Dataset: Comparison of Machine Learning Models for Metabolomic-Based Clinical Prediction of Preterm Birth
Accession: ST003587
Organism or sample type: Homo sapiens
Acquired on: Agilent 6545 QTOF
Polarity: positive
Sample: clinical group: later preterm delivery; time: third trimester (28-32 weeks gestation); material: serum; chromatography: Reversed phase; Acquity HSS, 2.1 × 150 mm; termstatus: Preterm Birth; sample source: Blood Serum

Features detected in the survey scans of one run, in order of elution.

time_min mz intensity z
8.81 347.218 4.6e2 -
8.82 319.187 8.8e2 -
8.82 448.289 2.3e3 1
8.82 357.202 8.8e2 -
8.82 487.182 5.2e2 -
8.82 491.191 4.5e2 -
8.83 475.226 2.0e3 1
8.83 469.210 1.8e3 1
8.83 484.175 8.7e2 -
8.83 257.175 6.0e2 -
8.83 485.180 6.0e2 -
8.83 739.479 5.7e2 -
8.83 777.393 1.3e3 1
8.83 163.586 1.0e3 -
8.83 331.141 4.8e2 -
8.84 299.221 1.5e3 1
8.84 361.196 4.7e2 -
8.85 404.219 5.1e2 -
8.85 795.359 4.8e2 -
8.85 172.169 2.8e3 -
8.85 317.231 1.4e3 -
8.85 160.562 7.1e2 -
8.85 198.606 5.6e2 -
8.85 425.148 5.2e2 -
8.86 695.453 1.2e3 -
8.86 233.587 9.0e2 -
8.86 181.076 6.1e2 -
8.86 162.577 4.6e2 -
8.89 274.180 5.8e2 -
8.89 542.333 5.7e2 -
8.90 651.427 1.9e3 1
8.90 267.192 5.8e2 -
8.91 449.213 6.1e2 -
8.91 325.161 5.5e2 -
8.91 351.177 4.5e2 -
8.92 607.401 2.7e3 -
8.92 296.161 1.3e3 -
8.92 363.177 1.1e3 -
8.92 267.156 2.2e3 1
8.92 251.197 1.1e3 -
